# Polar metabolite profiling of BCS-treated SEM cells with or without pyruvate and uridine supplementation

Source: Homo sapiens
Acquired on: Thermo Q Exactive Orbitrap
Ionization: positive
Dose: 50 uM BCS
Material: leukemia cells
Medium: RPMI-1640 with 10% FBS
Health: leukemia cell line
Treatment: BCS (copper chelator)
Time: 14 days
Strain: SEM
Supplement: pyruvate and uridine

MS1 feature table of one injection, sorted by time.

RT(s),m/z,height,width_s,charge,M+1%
154,190.097,6.1e4,9,-,-
154,158.081,5.7e4,33,-,-
156,149.071,3.3e5,12,-,-
156,169.133,2.9e5,18,-,-
156,199.096,2.5e5,24,-,-
156,234.076,2.5e5,62,-,-
156,124.075,2.4e5,14,-,-
156,198.052,1.2e5,11,-,-
156,270.096,8.8e4,12,-,-
156,222.052,8.6e4,11,-,-
156,123.091,7.6e4,48,-,-
156,248.169,5.6e4,14,-,-
156,194.085,4.9e4,17,-,-
157,172.096,2.6e5,17,-,-
157,169.097,1.3e5,33,-,-
157,173.136,8.9e4,26,-,-
157,227.175,8.8e4,23,-,-
157,360.361,7.7e4,26,-,-
157,412.036,7.5e4,51,-,-
157,290.268,6.8e4,128,-,-
157,258.096,6.6e4,18,-,-
157,253.154,5.9e4,120,-,-
159,206.138,7.4e4,32,-,-
159,276.195,6.6e4,104,-,-
159,133.101,4.5e4,9,-,-
160,159.149,6.4e4,92,-,-
162,208.016,3.6e5,27,-,-
162,125.071,1.6e5,94,-,-
162,210.013,1.0e5,27,-,-
162,299.950,6.4e4,21,-,-
162,72.081,5.5e4,59,-,-
162,171.101,5.5e4,69,-,-
162,282.115,4.6e4,8,-,-
162,187.082,4.1e4,6,-,-
162,210.112,3.9e4,15,-,-
162,368.262,3.7e4,17,-,-
163,241.059,4.5e5,78,-,-
163,127.050,2.7e5,12,-,-
163,170.044,2.2e5,17,-,-
163,129.102,2.1e5,103,-,-
163,188.055,1.2e5,21,-,-
163,203.062,6.1e4,87,-,-
163,89.079,6.1e4,62,-,-
163,110.060,6.0e4,14,-,-
163,179.081,5.4e4,29,-,-
163,254.107,4.0e4,20,-,-
165,268.960,4.7e5,47,-,-
165,229.070,7.3e4,14,-,-
165,196.154,5.4e4,9,-,-
165,263.041,4.9e4,23,-,-
166,89.059,5.5e5,17,-,-
166,332.330,4.7e5,27,1,25
166,514.930,6.1e4,39,-,-
166,313.102,5.3e4,12,-,-
166,461.205,4.5e4,14,-,-
168,130.086,3.9e5,23,-,-
168,100.075,3.3e5,48,-,-
168,128.143,1.5e5,102,-,-
168,228.047,5.9e4,15,-,-
168,151.090,5.5e4,9,-,-
168,95.060,5.3e4,14,-,-
168,253.179,4.7e4,56,-,-
168,311.185,4.6e4,17,-,-
168,241.203,4.1e4,17,-,-
169,124.063,1.5e5,15,-,-
169,165.048,1.3e5,12,-,-
169,202.144,1.1e5,48,-,-
169,202.107,8.2e4,54,-,-
169,213.148,4.4e4,47,-,-
169,261.120,3.8e4,9,-,-
171,568.989,1.7e5,23,1,30
171,131.081,9.9e4,12,-,-
171,433.029,6.6e4,18,-,-
171,171.076,5.5e4,11,-,-
171,451.067,4.7e4,32,-,-
171,136.100,4.5e4,9,-,-
171,384.294,4.4e4,15,-,-
171,448.991,4.4e4,17,-,-
171,294.205,4.3e4,27,-,-
173,366.073,1.8e5,27,-,-
173,432.038,1.7e5,18,-,-
173,284.933,1.1e5,47,-,-
173,299.086,7.9e4,9,-,-
173,524.080,7.5e4,24,-,-
173,227.211,4.6e4,48,-,-
173,225.123,4.4e4,14,-,-
173,179.063,3.8e4,11,-,-
174,298.095,2.8e5,15,-,-
174,157.170,2.5e5,54,-,-
174,543.065,1.6e5,27,-,-
174,247.088,6.9e4,90,-,-
174,115.123,5.3e4,54,-,-
174,400.252,4.4e4,24,-,-
174,457.302,4.4e4,17,-,-
174,370.043,4.1e4,15,-,-
176,296.098,3.3e5,15,-,-
176,197.044,1.7e5,17,-,-
176,265.070,1.3e5,12,-,-
176,502.242,7.2e4,103,-,-
176,213.087,6.5e4,18,-,-
176,206.066,6.4e4,17,-,-
176,314.341,5.1e4,35,-,-
176,157.097,4.6e4,23,-,-
176,207.159,4.2e4,42,-,-
176,291.252,4.1e4,15,-,-
176,283.174,4.0e4,20,-,-
176,445.175,3.6e4,23,-,-
176,328.010,3.6e4,12,-,-
177,140.107,5.5e4,33,-,-
177,246.133,4.9e4,14,-,-
177,81.044,4.8e4,24,-,-
177,388.252,4.4e4,14,-,-
177,207.137,3.8e4,12,-,-
179,202.180,3.0e5,24,-,-
179,208.154,2.3e5,18,-,-
179,149.071,2.0e5,46,-,-
179,190.097,1.1e5,27,-,-
179,128.051,9.8e4,9,-,-
179,174.076,6.1e4,18,-,-
179,132.065,6.0e4,17,-,-
179,150.112,5.1e4,36,-,-
179,191.143,4.6e4,30,-,-
179,269.963,3.5e4,11,-,-
180,256.092,3.3e5,15,-,-
180,201.087,3.1e5,8,-,-
180,118.050,1.4e5,9,-,-
180,134.081,9.0e4,17,-,-
180,103.955,6.6e4,41,-,-
180,113.071,6.2e4,17,-,-
180,175.148,6.0e4,78,-,-
180,199.107,5.7e4,26,-,-
180,278.074,5.2e4,11,-,-
180,217.093,5.2e4,9,-,-
180,184.097,5.2e4,23,-,-
180,431.382,5.0e4,35,-,-
180,233.914,4.5e4,20,-,-
180,177.112,3.6e4,18,-,-
182,146.980,3.9e5,36,-,-
182,219.056,6.7e4,92,-,-
182,72.044,5.3e4,14,-,-
182,89.071,4.9e4,11,-,-
182,314.146,4.6e4,35,-,-
182,624.026,4.0e4,12,-,-
183,83.060,5.0e5,18,-,-
183,235.169,4.3e4,11,-,-
183,99.055,4.0e4,11,-,-
183,234.148,3.7e4,15,-,-
185,180.065,6.0e4,18,-,-
185,124.039,5.8e4,59,-,-
185,110.060,4.8e4,24,-,-
185,308.278,3.9e4,11,-,-
185,165.091,3.8e4,26,-,-
186,355.062,2.2e5,15,1,19
186,248.077,1.1e5,17,-,-
186,200.055,8.6e4,15,-,-
186,90.055,8.5e4,18,-,-
186,144.065,6.5e4,50,-,-
186,537.020,6.0e4,36,-,-
186,83.085,4.1e4,21,-,-
186,213.112,3.8e4,18,-,-
188,410.041,1.7e5,54,-,-
188,504.886,8.5e4,17,-,-
188,195.138,6.0e4,52,-,-
188,75.055,5.0e4,38,-,-
189,475.072,1.6e5,20,-,-
189,185.128,1.3e5,100,-,-
189,761.984,1.2e5,29,-,-
189,271.092,7.7e4,14,-,-
189,294.115,4.9e4,45,-,-
189,425.136,4.4e4,11,-,-
189,290.086,4.3e4,11,-,-
189,384.293,4.1e4,17,-,-
189,221.138,3.5e4,17,-,-
191,218.081,7.5e4,18,-,-
191,242.222,6.5e4,35,-,-
191,216.050,5.3e4,14,-,-
192,247.166,3.1e5,105,-,-
192,232.117,1.8e5,18,-,-
192,167.092,1.7e5,12,-,-
192,455.177,1.2e5,48,-,-
192,302.195,9.1e4,27,-,-
192,192.086,7.0e4,12,-,-
192,215.138,6.4e4,29,-,-
192,693.986,5.6e4,18,-,-
192,204.086,4.6e4,16,-,-
192,172.169,3.8e4,20,-,-
194,246.169,2.6e5,24,-,-
194,203.175,1.5e5,42,-,-
194,399.062,6.9e4,26,-,-
194,135.080,6.9e4,42,-,-
194,96.044,5.6e4,36,-,-
194,173.092,5.5e4,14,-,-
194,284.294,4.7e4,25,-,-
194,126.055,4.5e4,43,-,-
194,343.293,4.3e4,17,-,-
194,165.113,4.1e4,30,-,-
194,205.191,3.9e4,11,-,-
194,211.133,3.7e4,14,-,-
195,104.070,5.2e5,84,-,-
195,142.122,3.3e5,35,-,-
